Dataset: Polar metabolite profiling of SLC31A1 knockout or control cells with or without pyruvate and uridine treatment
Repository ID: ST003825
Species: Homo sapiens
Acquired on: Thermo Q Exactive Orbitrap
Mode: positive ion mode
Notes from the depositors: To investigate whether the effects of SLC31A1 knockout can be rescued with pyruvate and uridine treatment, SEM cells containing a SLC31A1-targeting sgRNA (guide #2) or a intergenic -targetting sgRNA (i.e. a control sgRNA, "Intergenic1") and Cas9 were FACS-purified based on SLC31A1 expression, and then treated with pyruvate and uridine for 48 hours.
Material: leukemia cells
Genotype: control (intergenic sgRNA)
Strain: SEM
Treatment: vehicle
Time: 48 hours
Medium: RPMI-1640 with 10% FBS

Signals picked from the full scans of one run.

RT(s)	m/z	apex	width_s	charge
99	118.065	4.8e5	24	-
99	798.592	4.7e5	21	1
99	692.552	4.5e5	21	1
99	720.547	4.4e5	16	1
99	822.630	4.2e5	27	1
99	780.582	4.2e5	36	-
101	746.602	2.5e6	30	1
101	814.625	1.6e6	33	-
101	701.551	1.1e6	16	1
101	862.619	7.3e5	21	1
104	675.536	5.3e5	13	1
105	703.569	7.8e6	21	1
105	815.629	7.1e5	33	-
105	309.226	4.9e5	22	1
107	524.371	1.3e6	12	1
108	251.185	7.9e5	30	1
110	496.339	5.7e5	13	1
111	774.629	4.8e5	60	1
117	264.078	9.6e5	22	1
120	335.105	3.3e6	28	1
120	160.043	2.5e6	30	1
120	176.071	1.4e6	28	1
126	226.180	2.6e6	20	1
126	459.067	2.2e6	14	1
126	244.190	1.7e6	20	1
129	348.063	8.9e5	51	1
132	212.164	5.1e5	14	1
134	222.032	5.1e5	12	-
135	184.060	8.5e5	11	1
135	445.051	5.3e5	11	1
137	325.102	4.6e5	15	1
138	239.066	9.1e6	11	1
138	192.159	2.7e6	14	1
138	238.082	2.0e6	15	1
138	239.149	1.6e6	12	1
138	195.076	7.7e5	11	1
138	404.074	4.9e5	9	-
138	813.677	4.4e5	64	1
138	256.175	4.4e5	14	-
143	195.123	2.7e6	21	1
144	190.097	6.8e5	57	1
144	114.091	4.6e5	21	-
147	121.076	2.1e6	12	1
147	431.035	4.6e5	32	-
149	167.081	2.2e7	18	1
149	149.071	2.5e6	60	1
149	169.097	7.4e5	44	1
152	138.091	9.5e5	20	1
155	151.096	9.5e5	21	1
155	323.086	6.7e5	26	1
158	366.074	2.1e6	27	1
158	124.063	4.7e5	43	-
162	144.982	1.0e6	35	-
165	102.055	1.1e6	24	1
165	417.019	8.9e5	23	1
165	183.076	7.2e5	12	-
165	201.087	4.2e5	11	-
168	166.097	5.9e6	37	1
170	155.081	2.2e6	18	1
170	256.093	1.2e6	18	1
171	123.055	1.3e6	15	1
177	313.102	6.5e5	21	1
180	482.904	4.9e5	27	-
186	466.906	1.6e6	21	1
186	874.918	7.6e5	19	-
188	878.870	1.3e6	16	1
189	137.071	1.3e6	18	1
189	139.087	1.3e6	15	1
192	450.932	4.0e6	21	1
192	127.039	2.9e6	16	1
192	873.915	2.0e6	18	-
192	875.912	6.4e5	19	-
194	185.092	5.3e7	19	1
194	289.091	3.4e6	16	1
194	290.087	7.7e5	16	-
194	201.087	6.4e5	16	-
197	477.949	1.7e6	49	1
198	170.081	1.9e6	18	1
200	359.107	4.9e5	21	1
203	113.071	1.0e6	18	1
207	232.154	1.3e6	22	1
207	448.975	7.7e5	63	-
211	186.076	6.5e5	41	1
211	410.939	6.3e5	63	1
216	231.097	4.2e5	27	1
217	213.087	1.1e6	78	-
222	445.977	3.4e7	63	1
222	841.941	6.4e5	47	1
223	172.060	7.7e5	22	1
228	257.077	2.4e7	66	1
228	180.087	3.2e6	41	-
229	343.112	2.2e6	41	1
232	74.060	5.0e5	15	-
234	89.997	4.2e5	21	-
234	130.050	4.1e5	9	-
242	143.081	1.8e6	22	1
245	136.062	2.4e6	19	1
251	289.055	4.7e6	21	1
256	114.066	9.2e5	15	-
257	117.085	4.9e5	16	-
269	120.065	4.1e5	19	-
270	83.060	9.1e5	15	-
273	136.062	4.9e5	19	-
278	148.060	1.3e6	62	1
278	120.065	5.4e5	9	-
279	89.997	7.1e5	46	-
279	413.993	4.8e5	15	-
284	120.066	4.2e5	27	-
285	176.113	7.6e6	24	-
285	166.086	5.9e6	24	1
285	129.105	4.0e6	24	-
285	120.081	2.2e6	24	1
285	201.087	7.9e5	44	1
285	175.110	5.6e5	24	-
285	186.076	5.4e5	33	-
287	88.076	4.9e5	12	1
288	202.071	1.1e6	21	-
290	83.060	9.3e5	37	-
296	130.159	4.9e5	19	1
299	414.004	5.0e7	69	1
299	809.973	1.5e7	67	1
299	173.092	1.8e6	34	1
299	378.967	6.7e5	68	-
303	220.118	3.8e6	84	1
309	83.060	9.0e5	12	-
310	129.105	1.2e6	25	-
312	132.102	7.6e6	7	-
312	139.119	4.4e6	7	-
313	353.115	9.0e5	19	1
315	192.087	1.5e6	38	-
316	415.097	1.1e6	21	1
318	144.982	5.6e5	105	-
318	431.091	5.1e5	21	1
321	132.102	1.4e7	9	1
321	139.119	8.1e6	9	-
321	438.059	4.6e5	21	1
322	301.048	3.1e6	25	1
324	148.060	9.7e5	31	-
324	127.061	7.1e5	16	-
330	204.123	2.1e6	24	1
330	119.090	6.2e5	6	-
333	263.076	2.3e6	31	1
334	245.065	9.5e5	31	-
340	132.102	1.9e7	19	1
340	139.119	1.1e7	19	-
340	231.097	1.6e6	35	1
340	186.095	5.1e5	57	-
340	283.038	4.9e5	63	-
341	118.086	3.0e7	21	1
341	176.139	4.5e5	19	-
343	86.096	5.4e6	19	1
343	92.110	2.0e6	21	-
343	133.105	1.6e6	21	1
343	171.149	8.9e5	746	-
343	138.116	4.2e5	41	-
346	102.055	1.4e7	10	-
347	130.159	4.5e5	19	-
350	90.055	4.7e5	32	-
352	83.060	1.2e6	25	-
352	103.058	8.2e5	13	-
352	133.032	5.3e5	6	-
353	138.076	6.6e5	40	-
355	119.081	6.0e5	12	-
356	120.065	2.1e7	44	1
356	84.044	6.6e5	41	-
359	72.044	4.1e5	47	-
360	203.103	6.4e6	37	1
360	188.071	2.5e6	22	1
362	143.081	1.4e6	41	-
362	516.037	6.4e5	38	-
363	102.055	2.5e7	34	1
363	150.058	4.5e6	19	1
365	156.072	8.5e6	25	-
365	138.049	2.7e6	24	-
365	133.032	1.9e6	24	1
366	548.010	6.7e5	37	1
369	119.082	8.0e5	31	-
372	83.060	1.1e6	324	-
372	232.081	9.4e5	38	1
372	141.066	7.1e5	19	-
374	159.076	6.2e5	19	1
374	184.108	4.3e5	24	1
375	214.071	5.9e5	37	1
389	102.055	8.5e6	7	-
393	134.081	1.6e6	22	1
395	814.928	1.8e6	73	1
395	418.960	1.6e6	71	1
401	158.154	8.7e5	24	1
405	203.139	7.4e5	19	1
411	165.051	6.6e5	36	-
412	222.097	7.2e6	24	1
412	273.072	4.7e5	15	-
412	245.076	4.2e5	19	1
414	257.077	4.5e6	18	1
414	139.050	1.1e6	19	1
414	77.091	6.7e5	13	-
414	157.061	6.4e5	19	1
414	130.050	5.1e5	21	-
415	118.086	3.9e6	18	1
415	124.100	2.6e6	16	-
415	303.081	1.1e6	34	1
415	276.071	6.1e5	19	-
415	72.081	4.9e5	13	-
417	170.092	1.5e6	19	1
418	230.186	8.9e5	15	-
418	74.096	7.3e5	28	-
420	275.087	3.7e6	52	1
420	202.071	1.2e6	37	1
420	387.102	5.2e5	24	1
421	184.060	8.5e5	30	-
421	116.074	5.2e5	19	-
421	124.087	4.4e5	211	-
423	156.102	4.5e5	19	-
424	116.071	8.8e7	19	1
424	122.084	1.2e7	18	-
424	117.074	5.3e6	18	1
426	384.152	8.0e5	16	1
426	75.075	5.8e5	18	-
426	121.081	4.4e5	18	-
427	378.138	7.3e6	16	1
427	70.065	2.2e6	19	-
429	118.086	2.1e6	13	-
429	116.066	6.9e5	18	-
430	321.128	4.9e5	30	-
430	241.154	4.1e5	21	1
432	308.133	5.6e5	39	1
433	263.076	3.4e7	25	1
433	245.065	1.0e7	27	1
433	221.113	1.9e6	48	1
433	285.058	1.4e6	33	1
433	115.039	7.8e5	27	-
433	227.055	6.0e5	22	-
433	197.044	4.5e5	28	1
435	174.085	2.0e6	7	-
435	444.148	7.9e5	15	1
435	130.067	7.3e5	7	-
436	454.176	7.6e5	13	1
438	192.108	9.2e6	15	-
438	182.081	8.3e6	16	1
438	136.076	2.5e6	16	1
438	165.055	2.1e6	16	1
438	145.100	2.0e6	15	-
438	123.044	6.1e5	15	-
438	127.076	5.2e5	15	-
439	382.133	1.0e6	51	1
439	262.092	8.4e5	25	1
439	191.105	5.8e5	12	-
441	256.093	3.1e6	21	1
441	189.087	2.1e6	15	1
441	171.076	1.0e6	15	1
441	225.072	4.9e5	48	-
447	206.102	1.1e6	15	1
447	122.081	4.7e5	14	-
448	230.027	5.5e5	67	-
454	280.102	4.8e5	115	1
456	162.112	6.6e6	15	1
456	156.029	6.4e5	17	-
456	234.097	4.6e5	101	-
457	274.103	1.6e6	25	1
459	146.118	2.3e6	15	1
460	329.061	8.2e5	12	1
465	375.090	8.5e5	61	1
466	173.092	4.2e5	18	-
469	249.108	2.3e6	30	1
469	252.108	9.5e5	52	1
471	203.066	6.4e6	12	1
471	185.056	2.2e6	12	1
471	175.108	1.8e6	13	1
471	276.071	1.0e6	36	1
471	167.045	1.0e6	12	-
471	137.035	7.8e5	12	-
471	243.047	7.3e5	15	-
471	248.076	5.5e5	51	-
472	74.096	1.0e6	90	-
472	198.089	9.6e5	13	-
472	104.071	8.7e5	60	-
474	166.053	5.8e6	13	1
474	214.071	2.1e6	13	1
474	247.092	1.0e6	37	-
475	172.067	6.0e5	13	-
477	303.048	4.9e5	12	-
477	472.109	4.8e5	10	-
478	232.081	2.4e6	33	1
478	323.011	1.4e6	16	1
478	204.087	1.2e6	30	1
478	298.093	6.0e5	12	-
478	319.004	6.0e5	16	1
478	130.050	5.7e5	31	-
478	215.055	4.9e5	27	-
480	247.057	4.5e6	12	1
480	155.045	4.2e5	36	-
481	397.072	1.2e6	18	1
481	357.080	1.0e6	19	1
481	438.099	9.8e5	12	1
481	269.039	9.1e5	12	-
481	717.056	7.3e5	9	-
481	709.067	6.6e5	9	-
481	338.049	4.5e5	9	-
483	192.050	5.5e7	21	1
483	212.095	2.4e6	106	-
483	236.076	1.7e6	15	1
483	713.061	1.6e6	9	1
483	711.064	1.4e6	9	-
483	202.035	1.1e6	13	1
483	217.082	8.7e5	15	1
483	392.117	4.9e5	34	-
483	244.081	4.8e5	18	-
484	294.082	1.9e6	36	1
484	174.040	1.1e6	24	1
484	164.055	4.9e5	55	-
486	220.081	7.9e5	55	-
486	166.071	6.6e5	34	-
486	171.113	6.5e5	248	-
486	191.066	5.9e5	37	-
486	322.076	5.6e5	88	1
486	173.056	4.8e5	72	-
487	250.092	6.1e6	34	1
487	235.092	7.6e5	13	1
488	319.076	8.1e5	13	1
491	277.102	5.7e5	18	1
494	141.999	5.1e5	17	-
494	332.074	4.9e5	12	-
496	231.097	8.8e5	37	1
496	291.068	6.0e5	18	1
496	265.103	4.8e5	33	1
497	219.097	3.2e6	17	1
497	201.087	4.9e5	18	-
501	266.087	6.5e5	37	-
502	415.083	8.4e5	14	1
504	233.077	2.3e6	12	1
504	215.066	5.0e5	13	1
507	120.065	1.1e7	12	1
507	125.076	3.2e6	12	-
507	74.060	8.6e5	12	-
508	192.087	1.5e6	15	1
508	118.079	8.1e5	6	-
509	293.086	4.6e5	34	-
511	132.066	8.2e7	15	1
511	156.077	1.1e7	7	1
511	133.069	5.3e6	15	1
511	86.060	1.8e6	13	-
511	139.123	8.0e5	199	1
511	110.071	4.9e5	21	-
511	114.055	4.5e5	15	-
512	165.088	1.3e7	19	-
512	118.079	1.4e6	18	-
514	164.085	5.8e5	18	-
514	125.000	5.0e5	6	-
515	441.161	1.8e7	12	1
515	132.076	1.6e7	13	1
515	355.067	5.3e5	15	1
517	280.091	6.4e5	9	-
518	104.107	7.3e6	21	1
518	666.129	6.3e5	13	1
520	94.062	1.4e6	9	-
521	258.110	1.5e8	13	1
521	90.055	4.9e6	15	1
521	184.073	1.2e6	15	-
521	125.000	7.8e5	12	-
521	129.066	6.4e5	13	-
521	259.107	5.1e5	13	-
521	430.107	4.9e5	19	1
523	442.127	4.4e5	6	-
523	368.097	4.1e5	12	-
524	323.094	8.7e5	15	-
524	345.055	8.6e5	21	1
524	437.091	8.0e5	18	1
524	268.102	6.5e5	43	1
524	232.042	4.2e5	16	-
526	126.022	1.9e7	15	1
526	192.050	5.2e6	15	1
526	293.097	3.3e6	34	-
526	174.040	9.2e5	18	-
526	251.036	9.2e5	10	-
526	167.048	8.3e5	13	-
526	357.080	5.2e5	18	1
527	333.085	3.0e7	37	-
527	361.056	4.5e6	21	1
527	336.089	2.5e6	37	1
527	383.037	1.9e6	21	1
527	378.082	1.8e6	22	1
527	360.060	1.1e6	22	-
527	110.027	1.0e6	4	-
527	278.086	7.5e5	21	1
527	368.081	5.1e5	21	-
529	148.060	2.9e6	15	1
529	194.066	8.7e5	19	-
529	131.053	7.3e5	4	-
529	322.076	6.4e5	16	1
529	141.018	6.3e5	19	-
530	177.039	3.7e6	19	1
530	266.087	3.6e6	13	1
530	335.081	1.2e6	35	-
530	210.061	7.5e5	34	-
530	265.103	7.4e5	37	-
530	166.071	6.6e5	18	-
530	236.076	6.6e5	12	-
532	348.069	9.8e7	10	1
532	334.089	3.5e6	35	1
532	426.046	9.9e5	10	1
